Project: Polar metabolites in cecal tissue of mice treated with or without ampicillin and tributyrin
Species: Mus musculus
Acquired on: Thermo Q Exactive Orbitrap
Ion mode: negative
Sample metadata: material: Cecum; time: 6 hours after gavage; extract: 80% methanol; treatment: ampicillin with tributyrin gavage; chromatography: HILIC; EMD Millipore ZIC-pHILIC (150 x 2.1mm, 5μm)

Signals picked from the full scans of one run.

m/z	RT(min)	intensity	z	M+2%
136.028	8.37	1.2e5	-	-
293.052	8.37	9.3e4	-	-
204.066	8.37	5.9e4	-	-
346.119	8.37	5.1e4	-	-
309.026	8.37	3.9e4	-	-
447.094	8.38	2.8e5	1	5
778.375	8.38	2.0e5	1	9
111.009	8.40	2.4e5	-	-
217.033	8.40	7.0e4	-	-
295.609	8.44	2.8e5	2	-
239.077	8.44	2.4e5	-	-
294.993	8.44	1.2e5	-	-
296.100	8.44	9.1e4	-	-
203.019	8.44	5.5e4	-	-
637.142	8.44	3.0e5	1	8
614.208	8.44	5.1e4	1	-
193.072	8.47	1.4e5	-	-
483.237	8.47	8.0e4	-	-
457.115	8.47	5.9e4	1	-
72.995	8.50	1.5e5	-	-
124.040	8.50	5.1e4	-	-
693.132	8.50	4.8e4	1	8
712.193	8.50	4.1e4	1	-
371.098	8.53	8.4e4	-	-
201.088	8.53	4.7e4	-	-
646.805	8.54	8.4e4	-	-
669.306	8.57	2.2e5	2	-
71.014	8.59	3.2e5	-	-
66.010	8.59	1.7e5	-	-
61.009	8.59	1.4e5	-	-
114.936	8.59	8.1e4	-	-
69.009	8.59	6.2e4	-	-
56.996	8.59	5.9e4	-	-
119.035	8.59	5.0e4	-	-
651.158	8.60	1.5e5	1	9
646.304	8.60	1.2e5	1	-
662.298	8.60	4.5e4	2	-
85.030	8.62	3.8e5	1	-
126.031	8.62	1.2e5	-	-
190.051	8.62	7.5e4	-	-
208.062	8.62	5.5e4	-	-
67.030	8.62	3.9e4	-	-
179.035	8.66	1.5e5	-	-
94.981	8.66	1.4e5	-	-
108.997	8.66	5.6e4	-	-
100.986	8.66	4.1e4	-	-
497.240	8.66	6.9e4	1	-
72.996	8.69	1.7e5	-	-
95.986	8.72	5.1e4	-	-
167.058	8.72	4.4e4	-	-
593.152	8.73	4.5e4	1	-
60.977	8.75	1.5e5	-	-
131.037	8.75	1.1e5	-	-
175.062	8.75	7.0e4	-	-
144.057	8.75	6.8e4	-	-
93.010	8.75	6.6e4	-	-
116.025	8.75	4.7e4	-	-
108.040	8.75	4.5e4	-	-
94.005	8.75	4.4e4	-	-
94.993	8.75	4.0e4	-	-
183.030	8.75	4.0e4	-	-
61.008	8.78	1.5e5	-	-
187.061	8.78	7.9e4	-	-
272.089	8.78	4.0e4	-	-
528.264	8.79	2.4e5	1	4
537.199	8.79	4.7e4	-	-
296.617	8.82	1.8e5	-	-
72.996	8.82	1.6e5	-	-
226.083	8.82	9.4e4	-	-
60.978	8.85	8.9e4	-	-
654.301	8.86	3.7e5	2	-
814.898	8.86	5.7e4	2	-
297.119	8.88	5.7e4	-	-
432.181	8.88	4.3e4	-	-
655.304	8.89	1.1e5	1	-
173.046	8.91	9.5e4	-	-
160.062	8.91	8.9e4	-	-
122.036	8.94	1.5e5	-	-
131.036	8.94	1.2e5	-	-
93.009	8.94	6.2e4	-	-
184.062	8.94	5.8e4	-	-
172.063	8.94	5.0e4	-	-
111.009	8.98	2.3e5	-	-
188.056	8.98	1.9e5	-	-
57.034	8.98	1.6e5	-	-
132.013	9.01	1.3e5	-	-
345.228	9.01	3.9e4	-	-
61.008	9.04	1.4e5	-	-
148.052	9.04	8.4e4	-	-
219.087	9.04	6.3e4	-	-
226.996	9.04	5.7e4	-	-
456.182	9.05	8.3e4	1	-
85.030	9.07	4.0e5	1	-
175.025	9.07	4.1e4	-	-
607.131	9.08	1.9e5	1	7
505.100	9.08	7.1e4	1	7
91.030	9.10	3.3e5	-	-
122.036	9.10	2.7e5	-	-
136.052	9.10	2.6e5	-	-
133.052	9.10	2.6e5	-	-
163.063	9.10	2.6e5	-	-
108.020	9.10	2.5e5	-	-
171.068	9.10	2.4e5	-	-
157.052	9.10	2.2e5	-	-
118.041	9.10	2.1e5	-	-
124.052	9.10	2.1e5	-	-
66.010	9.10	1.9e5	-	-
159.068	9.10	1.9e5	-	-
147.068	9.10	1.9e5	-	-
150.067	9.10	1.9e5	-	-
186.078	9.10	1.8e5	-	-
99.020	9.10	1.8e5	-	-
90.010	9.10	1.7e5	-	-
123.056	9.10	1.6e5	-	-
175.062	9.10	1.6e5	-	-
105.046	9.10	1.6e5	-	-
93.009	9.10	1.5e5	-	-
81.046	9.10	1.4e5	-	-
173.083	9.10	1.3e5	-	-
147.045	9.10	1.3e5	-	-
172.063	9.10	1.3e5	-	-
177.078	9.10	1.2e5	-	-
134.072	9.10	9.8e4	-	-
226.039	9.10	9.4e4	-	-
121.041	9.10	9.2e4	-	-
146.072	9.10	8.0e4	-	-
216.089	9.10	7.6e4	-	-
123.020	9.10	7.3e4	-	-
88.988	9.10	7.2e4	-	-
104.026	9.10	6.8e4	-	-
135.068	9.10	6.6e4	-	-
139.051	9.10	6.6e4	-	-
202.073	9.10	6.6e4	-	-
161.083	9.10	6.6e4	-	-
150.031	9.10	6.5e4	-	-
191.057	9.10	6.3e4	-	-
120.020	9.10	6.0e4	-	-
225.089	9.10	5.9e4	-	-
152.047	9.10	5.6e4	-	-
185.083	9.10	5.3e4	-	-
146.036	9.10	5.3e4	-	-
200.094	9.10	4.8e4	-	-
214.073	9.10	4.8e4	-	-
79.030	9.10	4.6e4	-	-
119.061	9.10	4.4e4	-	-
166.062	9.10	4.1e4	-	-
560.266	9.11	5.8e4	1	-
537.263	9.11	4.6e4	1	-
577.121	9.11	4.0e4	1	-
149.046	9.14	9.4e4	-	-
215.067	9.14	7.6e4	-	-
221.030	9.14	6.8e4	-	-
187.109	9.14	6.2e4	-	-
130.051	9.17	3.7e5	-	-
170.021	9.17	1.9e5	-	-
130.023	9.17	1.3e5	-	-
190.036	9.17	1.1e5	-	-
173.096	9.17	7.7e4	-	-
202.109	9.17	4.5e4	-	-
244.130	9.17	4.4e4	-	-
117.019	9.20	2.9e5	-	-
144.103	9.20	1.9e5	-	-
188.093	9.20	1.6e5	-	-
144.030	9.20	1.2e5	-	-
112.988	9.20	5.6e4	-	-
111.009	9.23	2.0e5	-	-
72.996	9.23	1.8e5	-	-
116.072	9.23	1.2e5	-	-
121.030	9.23	1.1e5	-	-
274.076	9.23	3.9e4	-	-
85.004	9.23	3.9e4	-	-
162.077	9.26	1.3e5	-	-
142.051	9.26	7.3e4	-	-
218.067	9.26	4.7e4	-	-
201.088	9.26	4.5e4	-	-
515.681	9.27	1.4e5	2	-
168.014	9.29	1.1e5	-	-
236.114	9.29	7.3e4	-	-
135.032	9.29	5.7e4	-	-
190.108	9.29	5.2e4	-	-
192.018	9.29	4.6e4	-	-
198.078	9.29	4.0e4	-	-
131.036	9.33	1.3e5	-	-
60.977	9.33	1.2e5	-	-
195.051	9.33	4.0e4	-	-
514.673	9.36	2.1e5	2	-
525.666	9.36	7.0e4	2	-
60.978	9.39	8.5e4	-	-
513.666	9.40	2.0e5	2	-
797.358	9.40	4.3e4	1	18
66.010	9.42	2.6e5	-	-
61.009	9.42	1.3e5	-	-
69.009	9.42	9.5e4	-	-
131.084	9.42	4.3e4	-	-
501.666	9.43	2.4e5	2	-
711.321	9.43	4.3e4	1	17
116.025	9.45	5.2e4	-	-
236.096	9.45	4.3e4	-	-
250.995	9.45	3.9e4	-	-
91.030	9.48	2.4e5	-	-
